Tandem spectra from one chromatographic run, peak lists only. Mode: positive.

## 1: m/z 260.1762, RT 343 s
133.0526:23 146.0604:47 147.0659:24 159.0633:26 173.0898:23 175.0673:100 176.0744:20 186.0570:61 188.0745:14 225.0388:22 230.1544:33 244.1800:31 258.1901:14

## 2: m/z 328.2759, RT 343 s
98.9770:12 145.0531:16 146.0612:16 159.0713:11 172.0757:45 173.0706:14 183.0402:13 184.0742:41 185.0203:17 185.0896:11 186.0913:30 198.0951:29 213.0779:10 214.1025:10 231.1127:13 245.1072:24 264.1541:11 270.0921:14 285.2040:10 289.2007:11 291.1443:13 305.1316:11 307.1613:19 326.2470:100

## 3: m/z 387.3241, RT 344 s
84.0921:3 95.0847:4 97.0652:4 107.0886:4 111.1101:3 120.0642:3 121.1071:4 135.1210:8 153.1259:6 163.1490:11 164.1519:2 171.1395:3 172.1354:4 181.1673:6 190.8926:4 199.1705:2 267.1673:3 267.2611:2 324.3270:100 325.3277:27 326.3214:8 346.2226:3 378.0676:4 384.3523:6 385.2150:2

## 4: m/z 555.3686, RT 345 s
86.0970:5 98.9899:6 123.1144:5 143.1100:5 169.0516:14 173.0230:4 187.0591:19 191.0247:4 211.1319:63 212.1348:7 221.1103:5 239.1603:31 240.1581:5 255.1270:4 257.1865:5 258.1495:5 285.1829:5 287.1777:4 311.2190:4 337.1037:6 357.1920:58 358.2064:9 383.2160:4 385.2189:35 386.2254:7 401.2156:5 409.2921:100 410.2943:27 411.2022:5 411.2984:8 413.2426:5 425.3668:5 437.2078:4 455.2282:5 493.2960:7 553.3486:5

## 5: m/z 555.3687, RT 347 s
85.0359:4 86.0380:5 95.0911:5 110.9955:5 142.9348:6 169.0554:4 187.0575:16 211.1350:51 212.1305:4 239.1663:34 240.1583:5 245.0180:4 256.9734:4 263.1303:8 268.1713:5 270.1848:6 283.2598:5 286.1886:5 287.1997:4 338.0996:5 341.3422:5 357.1897:45 358.1970:15 385.2163:20 386.2379:7 409.2943:100 410.2970:35 411.2181:9 413.2165:5 425.2227:4 444.2529:4 489.5381:5 495.2948:4 535.3440:5 537.3311:5 553.2268:5

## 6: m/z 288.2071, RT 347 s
133.0530:6 146.0571:8 147.0794:6 160.0782:6 162.0601:7 174.0590:30 175.0629:82 176.0691:27 179.0954:8 183.0752:11 184.0770:6 185.0886:10 186.0579:100 187.0554:19 188.0748:46 189.0781:19 201.0794:17 202.0869:13 203.0939:6 214.0845:24 230.1164:6 245.1976:9 258.1600:6 268.1583:7 286.1813:68

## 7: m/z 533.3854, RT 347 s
69.0729:11 81.0746:5 83.0866:15 93.0695:18 95.0849:12 97.0710:15 101.0617:6 107.0946:11 109.0960:6 111.1143:19 112.1265:7 113.0870:5 115.0817:6 121.1023:10 125.0956:16 134.8900:6 135.1197:39 136.1216:9 153.1297:76 154.1354:27 163.1493:45 164.1522:33 171.1391:64 172.1356:5 181.1603:100 182.1609:15 189.1444:6 199.1707:47 200.1795:5 210.0745:6 284.0327:6 286.1744:9 297.1356:5 327.2186:5 345.2631:8 531.3959:6

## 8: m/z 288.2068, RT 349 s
92.0639:13 105.0343:12 130.0558:7 137.8375:7 143.0950:13 146.0633:20 147.0640:28 159.0719:7 172.0826:13 174.0867:10 175.0636:98 176.0651:11 179.1040:7 184.0771:10 185.0816:11 186.0561:100 187.0580:13 188.0710:49 189.0744:19 199.0629:8 200.0724:12 202.0839:19 210.0931:11 212.0934:13 215.1865:8 257.1882:10 258.1909:15 272.1500:10 286.1799:94

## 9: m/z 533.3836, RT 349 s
69.0676:3 71.0877:3 81.0747:5 83.0493:3 83.0900:3 87.0460:3 95.0849:7 97.1030:9 107.0857:6 109.1022:6 110.1043:3 111.0822:15 115.0817:4 121.1143:5 125.0976:12 135.1204:33 139.1126:7 153.1277:87 154.1335:13 163.1495:100 164.1462:7 171.1370:56 172.1431:6 181.1599:95 182.1626:7 189.1533:4 199.0354:3 199.1701:67 200.1706:5 251.0411:3 289.1042:3 329.0777:3 360.4080:3 424.7105:3 454.3183:4 531.3981:4

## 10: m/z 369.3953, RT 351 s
95.0910:3 121.1072:3 123.0862:5 153.1232:3 175.0664:3 272.2022:3 314.1722:3 324.1080:2 324.3273:100 325.3276:27 326.3453:4 354.3226:4

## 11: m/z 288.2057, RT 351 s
104.0566:11 133.0529:15 146.0607:16 147.0716:9 158.0603:10 159.0636:7 160.0781:7 170.0928:7 174.0567:9 174.1400:10 175.0623:60 176.0776:9 186.0571:77 187.0611:12 188.0861:13 189.0812:21 199.0896:7 200.0778:13 201.0765:11 202.0836:11 214.0750:7 228.1287:15 245.1376:9 256.2075:7 283.7640:13 286.1851:100 286.3360:8

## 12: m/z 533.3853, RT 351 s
71.0553:4 79.0548:4 81.0683:3 83.0852:18 87.0399:3 93.0695:14 95.0851:14 107.0861:8 108.0936:7 109.1032:6 111.1105:11 112.1197:4 113.1072:3 121.0986:8 123.1197:3 125.0987:9 135.1194:32 136.1249:7 139.1124:4 153.1289:95 154.1336:14 157.1604:4 163.1505:92 164.1562:9 171.1410:48 172.1306:3 181.1606:100 182.1642:15 199.1698:52 200.1721:13 208.1768:4 237.1011:4 247.0574:4 276.1706:3 300.0099:3 313.1111:3

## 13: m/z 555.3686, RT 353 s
161.1441:7 179.1803:5 185.0897:8 187.0634:6 188.0672:6 211.1312:39 229.1499:12 239.1060:7 239.1627:19 270.1805:16 283.2737:9 283.8709:6 288.2045:12 313.0993:6 340.3167:28 341.1294:6 341.3231:11 342.1544:6 343.3040:9 354.3327:9 357.1920:67 358.1955:12 359.1979:8 366.3240:10 368.1318:8 385.2269:27 386.2160:16 387.2188:7 409.2915:100 410.2940:8 425.2217:6 438.2001:6 439.2415:7 497.2673:8 498.2628:6 537.3445:6

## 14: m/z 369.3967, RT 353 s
97.1027:2 121.1000:2 147.0172:4 159.0794:2 243.9411:2 267.2712:3 277.1774:3 305.1094:4 311.1287:2 322.2901:4 324.3246:100 325.3332:35 326.3230:2 329.1114:3

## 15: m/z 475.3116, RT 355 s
145.0993:5 175.0157:5 176.1559:7 202.1137:5 233.0551:5 245.7265:6 251.0492:60 259.1437:6 266.8235:5 307.0190:6 307.1110:100 308.1176:7 332.2064:6 337.9468:13 363.1721:100 364.1734:11 365.1986:6 467.2606:8

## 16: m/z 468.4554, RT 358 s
84.0863:10 219.1028:8 275.1230:8 311.2901:56 312.3109:17 313.2969:9 316.2885:10 328.3204:24 340.3064:9 356.2810:9 368.3495:100 369.3564:29 394.3638:14 413.8383:10

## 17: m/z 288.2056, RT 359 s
133.0603:4 146.0599:14 147.0676:8 158.0587:6 159.0717:13 172.0770:9 174.0559:11 175.0634:56 176.0715:6 177.0710:8 186.0542:58 187.0639:13 188.0707:22 189.0830:6 192.0659:7 200.0686:6 201.0761:13 202.0930:11 212.1211:5 243.1458:5 285.1724:8 286.1829:100

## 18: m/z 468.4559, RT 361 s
102.0896:6 123.1217:5 233.2210:5 237.1308:11 311.2945:50 312.3084:9 328.3138:19 329.1818:4 330.3392:5 336.2272:7 368.3524:100 369.3602:23 370.3497:16 394.3769:8 412.3749:6 413.3851:12 429.2281:7 450.4275:5

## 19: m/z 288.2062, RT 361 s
129.0618:10 145.0535:9 146.0609:8 147.0640:10 148.0737:6 158.0605:9 159.0959:9 161.0556:13 170.0597:7 175.0616:49 176.0697:24 184.0857:7 186.0551:48 187.0636:14 188.0698:27 189.0793:13 199.0989:7 200.0714:15 201.0808:9 202.0926:10 216.0944:8 286.1824:100

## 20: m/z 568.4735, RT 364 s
84.0806:5 108.0872:5 123.1218:4 166.1592:5 168.0047:7 173.0737:6 196.2135:5 256.1365:5 258.1398:8 259.1136:5 286.1798:8 310.2540:5 311.2978:47 312.3060:12 313.1794:5 314.2067:4 328.3383:6 355.3558:5 368.3517:100 369.3608:30 371.2107:5 385.2159:6 387.1198:5 394.3644:23 395.3397:5 423.2924:7 424.3036:5 428.2516:5 442.2136:5 464.2492:6 484.2644:5 492.2360:5 549.5155:5 565.3856:5 566.2827:5

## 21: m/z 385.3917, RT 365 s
85.0653:6 153.1154:5 191.0074:5 242.1927:6 244.1308:5 254.2423:5 301.1152:4 311.2194:5 319.2429:5 324.3265:100 325.3314:22 369.3321:4 383.1665:4

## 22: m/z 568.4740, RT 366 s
123.1217:13 145.0995:8 215.1302:9 225.1446:9 239.0880:9 239.1668:9 245.0380:9 258.1703:8 263.1613:10 280.0080:9 287.1889:9 288.1619:8 298.1802:7 309.1202:9 310.2194:8 311.2995:50 312.2097:9 312.3111:8 317.1962:8 326.2277:6 330.0958:7 354.7910:13 368.3496:100 369.3527:30 370.3618:9 372.2224:7 385.2280:7 394.3767:7 411.2106:8 422.0086:12 423.3223:7 527.4333:7 548.5889:8 551.3693:6 556.6352:9 565.3541:9

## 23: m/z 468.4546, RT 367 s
81.0747:4 83.0900:7 102.0960:7 109.1100:4 123.1288:5 128.1006:12 140.0916:7 184.1722:5 260.1200:6 267.2720:7 270.1767:4 311.2940:49 312.2967:8 328.3237:19 329.3315:4 332.3697:4 340.3068:4 363.2816:5 368.3548:100 369.3604:40 370.3620:7 394.3573:5 465.3071:4 466.4434:5

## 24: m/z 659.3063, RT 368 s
102.0960:9 107.0427:11 149.0529:11 163.1148:18 164.1196:8 219.1750:9 261.1696:9 267.1221:42 269.1301:7 285.1346:14 286.1746:8 287.0162:13 290.0152:8 300.2201:8 309.2997:8 314.1952:7 316.1642:11 323.1885:100 324.1931:10 379.2776:8 384.9905:10 407.2137:10 409.3001:11 410.3194:7 415.1775:7 416.1649:8 433.1803:21 434.1944:7 437.8412:10 471.2440:13 472.2625:9 526.2048:10 527.3019:16 586.3616:9 656.4359:7 657.3965:9

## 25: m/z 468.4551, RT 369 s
81.0689:9 99.0470:6 102.0918:20 123.1145:7 156.1351:8 184.1634:8 229.1793:7 233.1137:5 243.1756:7 267.2717:5 311.2962:100 312.2974:29 328.3240:29 329.2856:6 341.2478:8 354.3347:7 368.3603:77 369.3586:43 370.3540:10 410.2932:5 466.2971:8

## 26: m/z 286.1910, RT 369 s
67.0590:9 85.0652:14 90.0688:11 104.0501:13 115.0611:15 116.0546:9 119.0885:18 123.1216:12 135.1195:15 139.1124:16 146.0650:9 147.0692:26 156.0873:13 173.0818:14 174.0517:7 175.0692:100 176.0679:30 184.0855:12 186.0571:81 187.0550:19 188.0724:41 189.0868:10 190.0746:9 196.0704:8 202.0797:27 203.1392:12 205.1975:11 210.1021:12 214.0937:13 223.1310:11 226.1307:8 230.1259:8 234.1269:9

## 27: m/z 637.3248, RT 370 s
105.0734:13 121.1072:10 147.1363:9 168.0127:7 231.0648:8 243.0762:8 272.0761:8 286.1743:12 287.1996:6 302.1778:8 311.2080:9 333.1833:7 337.0202:67 338.0355:6 338.2636:6 347.2555:6 351.2818:6 353.2677:10 363.2812:8 369.3565:7 384.0777:8 393.0782:42 394.0928:8 407.2325:9 467.1508:7 469.1134:5 501.3702:9 525.1879:44 526.1820:12 581.2412:100 582.2409:43 583.2502:7

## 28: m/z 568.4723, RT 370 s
81.0717:11 102.0949:32 111.0828:14 123.1203:22 124.1208:8 156.0873:11 284.1722:7 286.1851:7 287.1888:9 288.1834:11 298.2792:10 300.1977:8 311.2919:45 312.2884:8 313.0854:8 314.3079:7 325.2136:10 328.3262:7 329.0889:9 329.1930:7 368.3557:100 368.6508:7 369.3525:20 394.3752:7 410.1979:13 411.1975:13 415.2010:10 425.2225:8 435.2173:11 448.1168:7 549.4849:9 551.3391:7 553.3615:15 554.3328:5 565.4383:7

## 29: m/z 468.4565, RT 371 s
71.0896:7 91.0573:5 102.0909:29 123.1143:13 156.1507:6 170.0592:5 174.0556:8 181.0965:5 184.1717:8 185.1071:6 292.1894:10 311.2939:60 312.2965:15 325.1687:5 328.3180:7 329.3334:9 353.2071:5 368.3501:100 369.3503:25 370.3555:7 394.3378:10 412.3867:5 438.4136:6 449.3581:7 466.3138:6

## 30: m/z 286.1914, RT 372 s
114.9652:6 119.0814:8 131.1042:11 132.0473:6 134.0618:11 140.0459:7 146.0634:28 147.0671:16 149.0568:13 159.0658:19 162.0516:6 171.0665:11 174.0640:7 175.0621:69 183.0701:9 186.0567:100 187.0547:18 187.1157:7 188.0783:26 200.0752:8 201.0728:8 202.0864:11 269.1711:8 283.1733:11 284.2899:7

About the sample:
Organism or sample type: Pseudomonas aeruginosa
Instrument: microTOF LC
Preparation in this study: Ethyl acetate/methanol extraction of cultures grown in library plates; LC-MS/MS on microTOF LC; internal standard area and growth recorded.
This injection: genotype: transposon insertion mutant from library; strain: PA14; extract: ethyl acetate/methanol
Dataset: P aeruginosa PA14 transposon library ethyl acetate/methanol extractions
